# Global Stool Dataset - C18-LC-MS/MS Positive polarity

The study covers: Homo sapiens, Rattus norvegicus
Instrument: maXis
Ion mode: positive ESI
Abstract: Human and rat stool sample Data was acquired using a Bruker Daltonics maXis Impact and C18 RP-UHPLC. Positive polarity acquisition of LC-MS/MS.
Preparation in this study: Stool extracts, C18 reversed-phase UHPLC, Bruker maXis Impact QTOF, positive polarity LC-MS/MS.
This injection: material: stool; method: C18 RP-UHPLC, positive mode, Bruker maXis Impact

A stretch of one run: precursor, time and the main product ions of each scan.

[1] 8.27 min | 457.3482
83.0488, 5
87.0511, 5
123.9855, 4
128.0496, 3
145.0666, 3
152.9338, 4
164.9248, 4
170.0267, 3
171.1147, 3
173.0786, 4
176.9793, 3
183.0126, 3
186.9061, 3
202.0555, 5
202.0781, 3
203.1194, 3
203.9959, 3
212.0938, 3
219.0409, 3
223.1767, 4
228.1253, 3
244.8372, 3
262.8678, 3
301.9344, 5
372.1555, 3
442.1630, 3
455.1879, 5
457.3475, 100

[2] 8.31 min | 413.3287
94.0711, 8
107.0536, 11
109.0645, 9
137.0531, 7
140.1427, 11
142.9789, 10
147.1164, 15
151.0147, 7
159.0802, 8
164.9243, 7
173.1047, 10
175.1212, 9
183.1148, 9
185.1260, 8
187.0502, 8
191.1373, 7
213.0532, 8
220.9960, 8
229.1574, 9
233.1585, 8
240.0822, 9
245.0674, 8
301.2162, 11
303.1516, 7
310.2824, 13
323.2788, 8
345.2339, 8
413.3242, 100

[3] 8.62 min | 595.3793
107.9709, 5
129.0595, 3
162.9137, 4
179.9804, 3
199.0299, 3
204.9083, 3
205.0760, 4
219.0083, 3
224.0744, 4
226.0997, 3
233.1674, 3
254.0906, 3
255.1228, 3
268.0015, 3
286.9860, 3
315.1452, 3
327.3449, 3
338.1121, 3
339.2936, 3
364.9340, 3
369.7883, 3
445.0644, 4
469.2507, 3
470.2840, 5
485.7975, 3
509.3023, 3
521.9992, 4
595.3786, 100

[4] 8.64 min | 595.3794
119.0696, 6
119.0848, 8
157.0996, 7
164.9170, 11
173.0759, 12
174.0292, 6
184.8865, 6
189.0266, 7
189.1141, 7
217.0971, 9
231.0200, 6
243.0019, 7
287.9194, 6
309.3269, 6
312.7701, 6
317.0320, 6
345.1118, 6
371.9478, 7
399.2209, 6
399.7494, 9
413.2736, 9
463.2997, 6
469.2370, 6
501.1578, 6
555.2025, 9
565.2775, 11
593.3601, 7
595.3817, 100

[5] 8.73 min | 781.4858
176.0240, 3
184.0769, 4
195.1004, 3
199.9258, 4
213.0807, 3
266.2037, 3
268.9583, 3
269.9439, 3
274.2236, 4
280.8311, 3
298.8323, 3
351.1656, 3
395.3140, 3
400.1791, 3
401.1360, 3
406.3114, 3
475.0182, 4
489.0603, 3
490.0721, 3
504.4315, 3
505.1060, 3
531.9826, 3
549.8444, 3
591.2320, 3
705.9634, 3
709.2000, 3
779.5260, 4
781.4867, 100

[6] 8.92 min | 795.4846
130.0642, 9
164.9171, 6
165.9220, 6
199.1831, 9
211.0931, 7
216.9182, 6
241.1183, 10
270.0201, 6
284.8213, 6
290.1469, 8
315.7625, 6
316.2326, 6
324.0907, 6
406.7722, 9
417.3294, 6
422.8100, 8
495.7472, 6
495.9509, 6
514.3963, 6
538.5093, 12
573.6754, 7
588.7878, 7
676.0620, 6
691.3611, 6
754.2531, 6
793.5234, 8
793.6417, 7
795.4869, 100

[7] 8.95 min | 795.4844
184.8974, 5
196.0111, 3
215.1302, 4
255.1948, 3
264.8506, 4
268.8387, 5
276.1044, 5
290.8314, 3
307.8357, 3
309.2850, 3
319.9557, 4
362.1177, 3
365.1051, 3
414.2605, 4
424.7745, 3
504.6534, 4
506.6653, 6
523.2858, 5
524.3050, 4
549.0828, 3
603.6961, 4
629.3399, 3
630.3727, 3
647.8431, 3
666.3066, 4
709.4247, 3
722.5264, 3
795.4851, 100

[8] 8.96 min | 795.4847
158.0180, 5
160.0790, 3
186.1132, 4
240.0883, 4
282.1363, 4
295.1294, 3
297.1960, 4
340.0083, 5
342.7657, 4
345.9731, 4
354.9801, 4
409.2258, 6
437.1479, 5
440.7300, 4
469.2327, 3
472.0963, 3
500.7709, 3
516.8974, 4
520.7194, 4
524.9289, 4
538.5240, 4
571.6581, 4
577.5581, 4
593.5928, 4
620.8351, 4
629.5993, 4
792.5051, 4
795.4880, 100

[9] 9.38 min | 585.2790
167.0791, 4
184.8918, 6
199.0909, 5
221.1000, 4
224.1110, 7
225.1090, 5
227.1192, 7
255.1290, 4
256.0667, 4
269.1091, 5
271.1471, 9
286.1348, 27
287.1382, 10
288.1434, 4
299.1435, 100
300.1463, 21
323.1767, 5
343.2327, 4
383.1765, 5
403.1898, 5
465.2350, 5
476.0134, 7
481.2632, 6
512.2410, 6
527.2082, 4
558.0273, 9
583.2562, 5
583.4325, 5

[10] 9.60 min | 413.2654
80.9497, 19
146.9164, 12
171.0070, 12
177.1037, 10
184.8881, 22
185.1114, 17
186.1107, 14
187.0069, 11
188.0632, 15
189.0173, 27
215.1480, 10
225.0520, 13
235.2002, 10
240.2642, 11
247.0668, 13
251.1744, 11
273.0936, 14
301.1413, 39
302.1414, 10
311.1308, 13
323.1541, 10
337.2794, 13
352.1283, 10
365.1094, 11
367.2589, 11
411.3386, 18
411.4739, 24
413.2692, 100

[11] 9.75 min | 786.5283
107.0598, 12
123.0966, 15
124.0864, 100
125.0871, 25
126.0774, 10
128.0858, 8
182.8996, 7
190.0696, 8
225.1024, 7
284.8176, 7
316.9649, 7
339.2023, 8
344.8425, 7
360.8024, 6
365.0140, 7
401.7436, 6
447.8752, 8
477.1298, 6
495.2690, 12
551.3297, 20
552.3260, 10
553.3259, 7
607.3967, 10
608.3865, 8
663.4619, 12
664.4532, 13
665.4514, 7
783.4808, 6

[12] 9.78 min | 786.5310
123.0530, 8
123.0922, 9
124.0866, 100
125.0822, 18
125.1038, 8
126.0998, 7
127.0863, 7
223.1024, 6
225.8847, 5
278.1035, 7
284.8109, 8
285.8150, 7
290.1301, 5
295.0202, 6
323.0751, 6
344.7687, 6
363.2538, 5
495.2662, 10
499.0285, 7
551.3289, 13
552.3240, 12
607.0618, 5
607.3768, 18
608.3804, 11
664.4547, 8
769.3159, 5
783.4531, 6
786.5355, 12

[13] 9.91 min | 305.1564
91.0546, 12
116.9896, 7
130.0800, 9
146.0788, 9
153.0566, 7
162.0647, 10
162.1002, 7
175.0851, 8
180.1032, 10
184.8892, 8
185.8989, 10
204.1321, 11
206.1139, 8
207.0712, 11
221.0225, 8
233.2099, 7
241.0996, 9
247.0820, 7
251.0920, 8
252.1112, 10
263.1352, 8
264.1198, 22
265.1158, 9
266.9805, 8
275.0613, 8
286.2149, 11
303.1410, 21
305.1565, 100

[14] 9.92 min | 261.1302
133.0950, 13
135.0860, 11
136.0865, 13
148.0921, 10
160.0863, 12
163.0939, 11
164.0704, 11
173.0967, 10
176.0832, 18
176.1094, 12
178.0572, 18
178.1049, 14
182.0830, 13
186.1104, 12
187.0931, 13
198.0621, 14
202.0962, 11
203.1787, 11
204.0907, 11
205.0677, 13
206.1481, 11
216.1003, 12
219.1230, 10
221.0934, 12
229.1381, 11
231.1469, 13
245.0859, 10
261.1285, 100

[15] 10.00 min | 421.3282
80.9495, 11
82.9437, 10
108.0453, 11
118.9568, 8
125.0904, 11
141.0833, 11
146.9837, 13
149.9878, 9
158.9766, 9
161.0943, 11
170.1926, 10
171.0522, 9
172.0974, 11
203.1618, 8
221.0580, 8
242.2526, 8
250.0661, 10
252.1037, 9
253.0966, 8
254.0983, 9
273.9711, 8
341.2705, 8
347.0759, 9
360.3191, 8
379.2342, 9
419.1584, 12
419.2587, 8
421.3288, 100

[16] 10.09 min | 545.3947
99.0467, 10
130.1028, 6
135.0518, 5
143.0145, 7
147.0754, 6
175.0143, 6
185.1148, 34
185.1651, 10
193.0129, 7
205.9000, 6
208.9924, 8
244.0942, 7
247.0683, 10
261.0369, 5
265.0820, 61
265.2247, 5
266.0874, 13
284.8210, 6
305.1001, 6
305.1392, 11
306.1341, 9
335.2083, 6
405.2374, 74
406.2399, 19
459.3416, 7
501.9863, 6
543.3942, 10
545.3939, 100

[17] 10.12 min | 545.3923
89.0605, 6
140.9111, 5
145.1289, 5
146.9790, 4
147.0827, 5
181.1214, 5
185.1172, 20
186.1253, 6
188.1149, 5
193.0143, 11
194.0676, 4
215.9944, 5
246.8448, 6
254.1068, 5
265.0826, 38
266.0843, 10
269.8668, 5
291.1063, 5
305.1382, 20
306.1326, 5
307.0516, 5
330.0487, 5
375.1417, 5
405.2362, 47
406.2423, 34
441.7953, 4
543.3904, 6
545.3927, 100

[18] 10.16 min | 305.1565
115.0538, 9
124.0918, 7
125.0682, 7
133.0891, 8
137.0089, 13
149.1296, 7
150.8730, 8
161.1096, 8
162.0573, 7
162.0851, 11
176.0811, 7
177.0031, 10
178.9023, 8
186.1160, 7
197.0871, 7
201.0675, 8
201.0985, 7
204.1720, 7
215.0924, 8
219.1144, 7
234.2162, 7
249.1302, 7
259.9171, 7
264.0780, 7
291.1469, 9
303.1502, 14
303.1967, 9
305.1565, 100

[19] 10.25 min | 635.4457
115.1113, 8
149.0833, 10
154.0815, 7
157.1046, 10
166.0961, 13
253.0459, 9
299.1046, 8
310.1247, 7
310.2787, 9
318.0984, 7
339.2241, 7
355.1448, 11
400.1868, 14
405.1617, 9
429.0013, 7
436.9066, 7
441.3228, 7
461.3675, 9
489.9871, 7
509.3011, 9
563.3884, 10
575.3621, 8
577.3381, 7
617.4314, 9
633.1510, 7
633.4082, 17
633.4418, 14
635.4448, 100

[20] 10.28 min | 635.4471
148.0482, 5
177.1269, 4
180.1161, 3
184.8888, 4
199.1769, 3
206.0507, 3
213.0642, 4
215.0567, 3
247.2096, 4
249.0605, 5
261.1357, 5
279.1945, 3
300.1673, 4
341.2733, 6
363.2527, 4
368.9587, 3
372.0968, 3
385.1411, 4
397.1847, 4
422.0652, 3
469.1756, 3
509.2971, 4
510.3029, 4
575.2320, 3
632.8193, 4
633.1995, 4
633.4503, 5
635.4462, 100

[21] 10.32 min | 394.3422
106.0677, 2
116.9114, 1
119.0688, 2
121.0359, 2
121.0993, 2
122.0309, 2
134.0956, 27
135.0984, 3
148.1105, 1
149.0223, 2
174.0989, 2
175.1156, 2
189.1171, 2
190.0353, 1
193.0482, 2
229.1096, 2
251.1660, 2
252.1752, 2
262.2602, 1
282.2178, 1
322.2494, 11
323.2559, 8
324.2575, 3
337.1889, 2
357.2662, 2
392.1432, 2
392.4070, 2
394.3426, 100

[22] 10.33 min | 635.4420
164.0897, 3
180.0326, 3
180.8739, 4
182.0898, 6
208.9077, 2
225.8920, 3
254.0573, 2
256.1149, 2
295.1750, 3
296.1734, 3
328.0554, 3
328.1202, 2
341.2676, 2
355.1012, 3
373.9844, 3
378.3339, 3
419.1235, 3
427.4016, 2
468.1793, 2
468.2223, 2
509.3038, 6
509.3637, 3
513.2524, 4
575.3391, 3
593.2496, 3
605.0017, 3
633.4236, 3
635.4427, 100

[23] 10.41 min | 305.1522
109.0671, 11
111.0569, 11
113.0553, 8
135.0453, 7
137.0698, 10
140.9610, 10
145.0813, 10
147.0901, 20
148.0950, 9
149.1299, 10
160.0970, 9
162.1233, 8
164.1115, 6
175.0644, 7
188.0795, 7
190.0916, 10
192.1034, 8
193.0911, 7
199.1071, 7
204.0641, 10
204.1436, 7
225.1441, 9
234.1550, 9
244.1654, 9
265.1253, 8
277.0793, 7
279.1316, 7
305.1518, 100

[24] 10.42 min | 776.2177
149.0409, 8
166.1016, 10
207.0301, 10
223.0593, 40
224.0583, 11
225.0425, 16
226.0387, 9
267.0028, 12
281.0482, 31
283.0569, 8
285.0017, 10
286.0093, 8
297.0794, 12
298.0832, 9
299.0594, 41
341.0098, 20
355.0635, 100
356.0642, 26
357.0564, 8
358.0668, 9
359.0238, 30
360.0274, 10
371.0981, 16
372.0872, 10
429.0853, 16
430.0840, 22
431.0767, 11
445.1213, 9

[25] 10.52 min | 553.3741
107.9684, 3
135.0786, 2
142.9362, 3
170.0900, 2
172.0950, 2
191.1355, 2
204.0762, 2
220.0283, 2
223.0526, 2
224.0543, 2
263.1924, 5
264.1941, 2
271.0863, 2
282.2799, 2
286.0132, 2
312.1662, 4
313.1726, 100
313.2834, 3
314.1770, 18
315.1701, 10
316.0307, 3
316.1818, 2
378.0261, 2
387.1606, 2
466.2292, 2
511.2820, 2
551.3514, 3
553.3750, 34

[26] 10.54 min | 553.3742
263.1916, 10
264.1924, 3
312.1628, 4
313.1720, 100
314.1763, 17
315.1695, 8
551.3499, 2
553.3746, 47

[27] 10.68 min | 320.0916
99.0635, 9
119.0814, 9
134.0911, 15
139.9198, 9
140.0609, 9
158.0859, 9
159.0222, 9
173.1023, 10
174.1324, 9
176.1369, 56
177.1520, 9
178.0946, 8
184.0495, 8
194.0729, 9
195.0879, 9
200.0902, 9
205.0761, 10
240.1172, 14
251.0218, 9
252.1069, 100
253.1138, 13
254.1062, 27
261.1095, 16
261.1738, 11
274.1277, 9
278.1716, 10
291.1180, 9
302.0948, 10

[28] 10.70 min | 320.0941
95.0935, 14
117.0576, 14
133.0839, 16
134.0924, 13
141.0656, 11
143.0775, 10
148.0667, 11
148.1100, 16
149.0990, 11
157.0780, 10
162.0886, 10
172.0843, 10
172.9826, 9
173.0689, 11
175.1282, 10
176.1391, 81
177.1422, 15
182.0543, 10
193.1163, 12
198.0797, 10
217.1767, 10
240.1222, 24
252.1078, 100
253.1159, 23
254.1067, 17
273.1321, 13
289.1009, 10
302.0994, 12

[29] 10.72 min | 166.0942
66.0042, 4
77.0377, 6
80.0525, 4
81.0427, 4
83.0579, 16
84.0436, 4
84.0592, 4
91.0527, 4
94.0642, 4
105.0408, 4
107.0585, 18
108.0947, 5
109.0725, 4
111.0729, 5
122.0786, 4
123.0592, 4
123.0884, 9
124.0471, 4
124.0837, 100
125.0849, 13
130.0592, 5
135.0744, 4
146.0950, 4
148.0859, 8
149.0438, 4
150.0609, 5
164.0942, 4
166.0918, 4

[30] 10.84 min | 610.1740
147.0634, 17
149.0420, 32
167.0568, 16
221.0830, 33
224.8013, 11
224.9951, 9
239.0924, 38
266.9944, 28
268.9822, 9
281.0473, 27
282.0471, 15
285.0090, 45
286.0033, 18
287.0068, 12
299.0589, 62
300.0495, 14
301.0601, 15
302.0409, 9
306.0135, 12
328.9643, 10
355.0648, 100
356.0655, 27
356.2164, 9
357.0639, 16
373.0835, 14
400.9813, 17
415.0239, 11
418.9899, 20

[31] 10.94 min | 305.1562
84.0791, 11
95.0899, 10
113.0704, 10
122.0866, 8
131.0887, 8
134.0945, 10
138.0649, 8
138.9096, 8
146.0762, 7
148.9861, 11
149.0711, 9
149.1075, 8
161.0715, 13
170.0420, 8
175.0640, 8
181.0729, 11
185.1189, 12
189.1385, 10
195.0912, 9
205.1785, 13
212.0732, 7
214.0963, 9
243.1536, 8
245.1200, 8
248.0922, 9
278.0931, 9
303.1405, 20
305.1580, 100

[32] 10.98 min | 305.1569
80.0524, 11
121.8739, 10
123.9680, 8
149.1031, 12
151.0100, 9
173.0867, 11
174.1210, 10
179.0113, 10
183.0559, 9
184.1118, 10
188.0333, 9
188.1397, 9
190.0973, 8
191.0881, 8
204.1127, 14
218.1094, 9
219.0382, 9
219.1206, 9
220.1253, 9
239.1623, 11
244.0822, 9
248.1138, 10
262.0984, 9
277.1234, 13
286.2122, 9
290.1136, 9
303.1464, 19
305.1561, 100

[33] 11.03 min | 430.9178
90.9784, 70
91.9799, 6
96.0414, 6
98.0981, 9
124.0420, 6
156.9567, 4
158.9651, 100
159.9689, 5
163.1007, 4
164.9263, 5
226.9544, 82
228.9600, 5
245.1071, 5
255.1465, 5
256.0078, 5
258.1500, 6
264.1160, 5
267.0937, 5
268.0632, 12
281.0648, 5
309.0888, 5
310.1068, 5
311.1124, 7
312.1021, 5
357.1896, 5
393.2057, 5
414.1594, 6
429.3047, 6
